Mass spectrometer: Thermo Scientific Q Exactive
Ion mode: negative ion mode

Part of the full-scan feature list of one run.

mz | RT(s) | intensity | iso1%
387.268 | 1035 | 1.3e6 | -
610.970 | 1035 | 1.1e6 | -
880.047 | 1035 | 7.9e5 | 18
469.351 | 1035 | 5.9e5 | -
915.487 | 1035 | 3.6e5 | -
904.984 | 1035 | 3.3e5 | -
551.444 | 1035 | 2.6e5 | -
127.997 | 1035 | 1.5e6 | -
776.008 | 1035 | 5.9e5 | -
157.053 | 1035 | 2.5e5 | -
606.942 | 1035 | 2.3e5 | -
926.967 | 1036 | 1.0e6 | -
222.890 | 1036 | 7.9e5 | -
304.816 | 1036 | 6.8e5 | -
386.730 | 1036 | 3.7e5 | -
472.037 | 1036 | 3.7e5 | -
226.028 | 1036 | 3.6e5 | -
537.017 | 1036 | 2.9e5 | -
674.950 | 1036 | 2.5e5 | -
144.024 | 1036 | 4.9e5 | -
729.975 | 1036 | 3.1e5 | -
424.983 | 1036 | 2.9e5 | -
364.978 | 1036 | 2.1e5 | -
669.971 | 1036 | 1.8e5 | -
140.967 | 1036 | 1.5e6 | -
669.479 | 1036 | 6.3e5 | -
592.029 | 1036 | 4.7e5 | -
362.982 | 1036 | 4.2e5 | -
796.960 | 1036 | 3.6e5 | -
548.957 | 1036 | 2.9e5 | -
763.462 | 1036 | 2.5e5 | 97
758.967 | 1037 | 6.2e5 | -
82.003 | 1037 | 5.5e5 | -
891.026 | 1037 | 5.4e5 | -
858.011 | 1037 | 4.4e5 | -
612.504 | 1037 | 3.0e5 | -
377.092 | 1037 | 2.9e5 | -
699.000 | 1037 | 5.8e5 | -
443.997 | 1037 | 3.7e5 | -
493.492 | 1037 | 3.7e5 | -
927.967 | 1037 | 3.1e5 | -
725.952 | 1037 | 2.6e5 | -
140.889 | 1037 | 9.6e5 | -
677.464 | 1037 | 3.3e5 | -
718.468 | 1038 | 4.5e5 | -
521.970 | 1038 | 3.9e5 | -
695.007 | 1038 | 2.4e5 | -
447.967 | 1038 | 2.4e5 | -
82.003 | 1038 | 4.7e5 | -
469.420 | 1038 | 1.7e5 | -
644.975 | 1038 | 6.4e5 | -
602.977 | 1038 | 4.2e5 | -
932.528 | 1038 | 3.3e5 | -
962.048 | 1038 | 3.3e5 | -
262.877 | 1038 | 2.8e5 | -
570.959 | 1038 | 2.6e5 | -
837.979 | 1039 | 4.8e5 | -
804.464 | 1039 | 3.2e5 | -
756.980 | 1039 | 3.1e5 | -
550.620 | 1039 | 3.1e5 | -
526.989 | 1039 | 2.6e5 | -
799.969 | 1039 | 8.0e5 | -
891.025 | 1039 | 6.0e5 | -
594.963 | 1039 | 5.5e5 | -
756.542 | 1039 | 4.5e5 | -
606.971 | 1039 | 4.5e5 | -
973.029 | 1039 | 4.3e5 | -
673.028 | 1039 | 3.8e5 | -
631.967 | 1039 | 3.5e5 | -
553.960 | 1039 | 3.1e5 | -
386.785 | 1039 | 1.3e6 | -
594.990 | 1039 | 1.1e6 | -
764.026 | 1039 | 5.8e5 | -
862.505 | 1039 | 5.3e5 | -
717.016 | 1039 | 5.2e5 | -
563.514 | 1039 | 4.1e5 | -
885.966 | 1039 | 4.0e5 | -
955.987 | 1039 | 3.3e5 | -
291.008 | 1040 | 1.2e6 | -
223.148 | 1040 | 8.9e5 | -
305.228 | 1040 | 8.2e5 | -
710.481 | 1040 | 6.8e5 | 52
141.966 | 1040 | 6.4e5 | -
914.986 | 1040 | 6.1e5 | -
455.014 | 1040 | 5.4e5 | -
881.972 | 1040 | 5.4e5 | -
387.320 | 1040 | 5.0e5 | -
713.971 | 1040 | 4.7e5 | -
636.018 | 1040 | 4.1e5 | -
210.000 | 1040 | 4.0e5 | -
647.972 | 1040 | 3.4e5 | -
838.544 | 1040 | 2.9e5 | -
721.959 | 1040 | 4.4e5 | -
592.974 | 1040 | 4.1e5 | -
934.953 | 1040 | 4.1e5 | -
129.056 | 1040 | 3.6e5 | -
893.952 | 1040 | 2.9e5 | -
265.017 | 1040 | 4.7e5 | -
967.969 | 1040 | 3.1e5 | 88
139.728 | 1040 | 2.7e5 | -
791.982 | 1041 | 1.3e6 | -
792.483 | 1041 | 6.1e5 | -
665.985 | 1041 | 5.7e5 | -
144.025 | 1041 | 4.9e5 | -
605.017 | 1041 | 3.0e5 | -
217.003 | 1041 | 2.8e5 | -
626.945 | 1041 | 2.6e5 | -
652.962 | 1041 | 2.5e5 | -
580.996 | 1041 | 2.4e5 | -
887.031 | 1041 | 2.3e5 | -
575.998 | 1041 | 1.6e6 | -
709.979 | 1041 | 1.3e6 | -
468.706 | 1041 | 6.0e5 | -
714.956 | 1041 | 5.7e5 | -
751.482 | 1041 | 5.2e5 | -
554.014 | 1041 | 4.8e5 | -
922.973 | 1041 | 4.5e5 | -
583.983 | 1041 | 3.9e5 | -
896.018 | 1041 | 3.1e5 | -
736.008 | 1041 | 2.7e5 | -
180.932 | 1041 | 2.7e5 | -
635.992 | 1041 | 5.0e5 | -
942.941 | 1041 | 4.5e5 | -
587.476 | 1041 | 4.4e5 | -
595.492 | 1041 | 3.4e5 | -
878.962 | 1041 | 3.0e5 | -
612.002 | 1041 | 5.3e5 | -
911.494 | 1041 | 4.5e5 | -
156.928 | 1041 | 2.4e5 | -
364.978 | 1041 | 2.3e5 | -
282.975 | 1041 | 2.0e5 | -
750.981 | 1042 | 1.4e6 | -
850.526 | 1042 | 5.7e5 | -
562.971 | 1042 | 4.8e5 | -
412.992 | 1042 | 4.2e5 | -
952.495 | 1042 | 3.3e5 | -
553.989 | 1042 | 1.0e6 | -
78.959 | 1042 | 8.6e5 | -
803.962 | 1042 | 3.9e5 | -
923.473 | 1042 | 2.8e5 | -
881.048 | 1042 | 2.6e5 | -
73.029 | 1042 | 4.5e5 | -
823.010 | 1042 | 3.7e5 | -
845.964 | 1042 | 2.9e5 | -
860.938 | 1042 | 2.7e5 | -
621.999 | 1043 | 3.5e5 | -
777.010 | 1043 | 3.0e5 | -
755.476 | 1043 | 2.1e5 | -
849.984 | 1043 | 2.0e5 | -
222.892 | 1043 | 9.6e5 | -
881.970 | 1043 | 5.2e5 | -
829.491 | 1043 | 3.9e5 | 92
522.011 | 1043 | 3.5e5 | -
940.014 | 1043 | 3.5e5 | -
811.949 | 1043 | 3.1e5 | -
128.005 | 1043 | 2.6e5 | -
304.819 | 1043 | 8.0e5 | -
142.074 | 1043 | 7.4e5 | -
934.954 | 1043 | 4.7e5 | -
386.735 | 1043 | 4.5e5 | -
759.469 | 1043 | 4.1e5 | -
718.468 | 1043 | 3.3e5 | -
181.087 | 1043 | 3.0e5 | -
647.973 | 1043 | 2.9e5 | -
509.988 | 1043 | 2.7e5 | -
554.040 | 1044 | 4.0e5 | -
576.973 | 1044 | 3.5e5 | -
767.983 | 1044 | 1.7e5 | -
144.024 | 1044 | 4.4e5 | -
561.975 | 1044 | 3.9e5 | -
712.964 | 1044 | 3.1e5 | -
142.084 | 1044 | 2.3e5 | -
142.320 | 1044 | 2.0e5 | -
99.038 | 1044 | 1.7e5 | -
852.952 | 1044 | 6.0e5 | -
604.476 | 1044 | 1.7e5 | -
603.974 | 1045 | 4.8e5 | -
858.512 | 1045 | 4.6e5 | 60
563.515 | 1045 | 4.2e5 | -
851.025 | 1045 | 3.7e5 | -
654.004 | 1045 | 3.0e5 | -
387.269 | 1045 | 1.4e6 | -
841.471 | 1045 | 4.4e5 | -
551.445 | 1045 | 3.5e5 | -
662.010 | 1045 | 3.2e5 | -
677.963 | 1045 | 2.7e5 | -
591.993 | 1045 | 2.4e5 | -
283.962 | 1045 | 1.7e5 | -
82.003 | 1045 | 6.2e5 | -
694.506 | 1045 | 5.8e5 | -
829.491 | 1045 | 5.0e5 | -
685.978 | 1045 | 4.0e5 | -
630.960 | 1045 | 3.4e5 | -
751.976 | 1045 | 2.9e5 | -
780.503 | 1045 | 1.1e6 | -
879.547 | 1045 | 4.1e5 | -
911.495 | 1045 | 4.1e5 | -
674.977 | 1045 | 3.5e5 | -
263.149 | 1045 | 2.7e5 | -
116.072 | 1046 | 3.5e5 | -
468.640 | 1046 | 2.5e5 | -
669.479 | 1046 | 4.9e5 | -
940.514 | 1046 | 3.0e5 | -
844.964 | 1046 | 9.3e5 | -
922.974 | 1046 | 4.8e5 | -
688.945 | 1046 | 4.5e5 | -
157.054 | 1046 | 3.0e5 | -
513.489 | 1046 | 2.5e5 | -
469.352 | 1047 | 6.5e5 | -
390.034 | 1047 | 6.1e5 | -
616.998 | 1047 | 5.0e5 | -
602.977 | 1047 | 4.9e5 | -
741.006 | 1047 | 4.6e5 | -
673.973 | 1047 | 4.1e5 | -
863.005 | 1047 | 3.6e5 | -
701.992 | 1047 | 2.9e5 | -
684.951 | 1047 | 2.8e5 | -
345.220 | 1047 | 2.4e5 | -
636.043 | 1047 | 1.9e5 | -
223.149 | 1047 | 9.8e5 | -
717.966 | 1047 | 8.6e5 | -
305.229 | 1047 | 8.5e5 | -
687.020 | 1047 | 7.1e5 | -
788.490 | 1047 | 5.3e5 | -
795.976 | 1047 | 4.9e5 | -
874.485 | 1047 | 4.7e5 | -
721.959 | 1047 | 4.5e5 | -
633.540 | 1047 | 4.0e5 | -
893.954 | 1047 | 3.1e5 | -
424.982 | 1047 | 2.9e5 | -
794.965 | 1047 | 2.7e5 | -
429.024 | 1047 | 3.9e5 | -
677.465 | 1047 | 3.1e5 | -
580.996 | 1047 | 3.1e5 | -
612.503 | 1047 | 3.0e5 | -
390.001 | 1047 | 2.7e5 | -
276.950 | 1047 | 2.6e5 | -
944.507 | 1048 | 5.6e5 | -
225.995 | 1048 | 4.3e5 | -
223.131 | 1048 | 3.7e5 | -
973.529 | 1048 | 3.2e5 | -
766.957 | 1048 | 2.4e5 | -
914.986 | 1048 | 6.8e5 | -
698.999 | 1048 | 5.4e5 | -
742.993 | 1048 | 4.0e5 | -
180.038 | 1048 | 2.8e5 | -
952.494 | 1048 | 2.5e5 | -
955.988 | 1048 | 5.2e5 | 64
650.987 | 1048 | 5.6e5 | -
706.987 | 1048 | 4.6e5 | -
824.996 | 1048 | 3.1e5 | -
877.977 | 1048 | 2.7e5 | -
837.981 | 1049 | 4.6e5 | -
380.935 | 1049 | 3.7e5 | -
141.955 | 1049 | 3.2e5 | -
493.492 | 1049 | 3.2e5 | -
493.995 | 1049 | 9.8e5 | -
106.041 | 1049 | 7.3e5 | -
646.019 | 1049 | 5.1e5 | -
920.046 | 1049 | 4.8e5 | -
897.498 | 1049 | 3.7e5 | -
758.967 | 1050 | 9.0e5 | -
776.509 | 1050 | 6.5e5 | -
673.997 | 1050 | 3.3e5 | -
833.486 | 1050 | 5.2e5 | -
751.482 | 1050 | 4.9e5 | -
653.505 | 1050 | 4.7e5 | -
389.006 | 1050 | 4.0e5 | -
810.024 | 1050 | 3.8e5 | -
759.469 | 1050 | 3.6e5 | -
626.945 | 1050 | 2.8e5 | -
386.785 | 1050 | 1.4e6 | 8
468.701 | 1050 | 7.0e5 | -
818.010 | 1050 | 5.0e5 | -
504.972 | 1050 | 4.9e5 | -
807.956 | 1050 | 3.7e5 | -
139.731 | 1050 | 3.1e5 | -
282.976 | 1050 | 2.9e5 | -
848.956 | 1050 | 2.9e5 | -
222.892 | 1051 | 9.7e5 | -
262.876 | 1051 | 2.5e5 | -
636.465 | 1051 | 2.3e5 | -
127.997 | 1051 | 1.4e6 | -
723.026 | 1051 | 5.3e5 | -
636.018 | 1051 | 3.8e5 | -
550.620 | 1051 | 3.3e5 | -
800.967 | 1051 | 2.8e5 | -
143.023 | 1051 | 8.9e5 | -
141.235 | 1051 | 5.7e5 | -
904.984 | 1051 | 3.5e5 | -
669.976 | 1051 | 3.3e5 | -
860.937 | 1051 | 2.7e5 | -
662.010 | 1051 | 2.7e5 | -
265.075 | 1051 | 2.6e5 | -
688.975 | 1051 | 2.1e5 | -
304.819 | 1052 | 8.9e5 | -
692.974 | 1052 | 7.1e5 | -
713.972 | 1052 | 4.4e5 | -
100.010 | 1052 | 3.9e5 | -
881.048 | 1052 | 3.8e5 | -
587.476 | 1052 | 3.0e5 | -
468.639 | 1052 | 2.9e5 | -
808.984 | 1052 | 1.9e5 | -
101.061 | 1052 | 1.8e5 | -
386.735 | 1052 | 5.0e5 | -
774.976 | 1052 | 3.9e5 | -
554.490 | 1052 | 3.7e5 | -
534.995 | 1052 | 3.2e5 | -
105.038 | 1052 | 2.7e5 | -
755.476 | 1052 | 2.6e5 | -
280.979 | 1052 | 5.8e5 | -
805.527 | 1052 | 5.2e5 | -
788.990 | 1052 | 4.2e5 | -
736.008 | 1052 | 3.8e5 | -
183.014 | 1052 | 3.5e5 | -
920.547 | 1052 | 3.5e5 | -
660.990 | 1052 | 3.1e5 | -
542.480 | 1052 | 2.8e5 | -
387.315 | 1052 | 5.0e5 | -
472.037 | 1052 | 4.5e5 | -
513.489 | 1052 | 3.0e5 | -
952.494 | 1052 | 2.9e5 | -
223.147 | 1053 | 9.5e5 | -
305.226 | 1053 | 8.1e5 | -
141.967 | 1053 | 5.7e5 | -
699.000 | 1053 | 5.4e5 | -
562.971 | 1053 | 5.0e5 | -
963.974 | 1053 | 4.9e5 | -
674.976 | 1053 | 2.9e5 | -
824.997 | 1053 | 2.8e5 | -
676.992 | 1053 | 1.7e5 | -
631.969 | 1053 | 4.3e5 | -
347.020 | 1053 | 6.2e5 | -
643.979 | 1053 | 3.9e5 | -
878.961 | 1053 | 3.2e5 | -
778.935 | 1053 | 2.6e5 | -
860.996 | 1054 | 5.6e5 | -
365.965 | 1054 | 4.3e5 | -
97.027 | 1054 | 3.4e5 | -
591.993 | 1054 | 3.2e5 | -
537.016 | 1054 | 2.7e5 | -
816.972 | 1054 | 2.1e5 | -
455.014 | 1054 | 6.0e5 | -
563.515 | 1054 | 5.1e5 | -
944.508 | 1054 | 4.8e5 | -
851.026 | 1054 | 4.8e5 | -
628.477 | 1054 | 4.3e5 | -
554.991 | 1054 | 4.1e5 | -
551.445 | 1054 | 3.9e5 | -
886.468 | 1054 | 3.5e5 | -
846.531 | 1054 | 3.1e5 | -
841.972 | 1054 | 3.0e5 | -
880.048 | 1054 | 1.1e6 | -
222.892 | 1054 | 9.8e5 | -
142.074 | 1054 | 7.7e5 | -
756.542 | 1054 | 7.2e5 | -
715.540 | 1054 | 6.3e5 | -
386.734 | 1054 | 5.1e5 | -
951.993 | 1054 | 3.9e5 | -
706.987 | 1054 | 3.8e5 | -
157.054 | 1054 | 2.9e5 | -
891.526 | 1055 | 6.6e5 | -
928.033 | 1055 | 5.0e5 | -
915.486 | 1055 | 4.3e5 | -
616.998 | 1055 | 4.2e5 | -
826.014 | 1055 | 1.7e5 | -
850.024 | 1055 | 1.4e6 | -
304.819 | 1055 | 8.7e5 | -
788.491 | 1055 | 6.1e5 | -
73.029 | 1055 | 4.5e5 | -
155.033 | 1055 | 3.5e5 | -
166.984 | 1055 | 3.5e5 | -
905.014 | 1055 | 3.0e5 | -
428.023 | 1055 | 1.6e6 | 26
833.484 | 1055 | 6.3e5 | -
751.482 | 1055 | 5.7e5 | -
887.030 | 1055 | 5.7e5 | -
714.956 | 1055 | 4.5e5 | -
896.020 | 1055 | 4.4e5 | -
583.981 | 1055 | 4.2e5 | -
265.017 | 1055 | 4.1e5 | -
726.981 | 1055 | 3.9e5 | -
703.013 | 1055 | 3.7e5 | -
721.959 | 1055 | 3.7e5 | -
468.639 | 1055 | 3.1e5 | -
757.042 | 1055 | 3.1e5 | -
387.269 | 1055 | 1.5e6 | -
944.008 | 1055 | 6.7e5 | 25
602.977 | 1055 | 4.5e5 | -
879.546 | 1055 | 4.0e5 | -
927.970 | 1055 | 3.7e5 | -
870.992 | 1055 | 3.4e5 | -
226.028 | 1055 | 2.8e5 | -
604.516 | 1056 | 1.1e6 | -
768.522 | 1056 | 1.1e6 | -
534.493 | 1056 | 8.7e5 | -
862.506 | 1056 | 8.6e5 | -
659.002 | 1056 | 6.0e5 | -
776.509 | 1056 | 6.0e5 | -
911.994 | 1056 | 3.1e5 | -
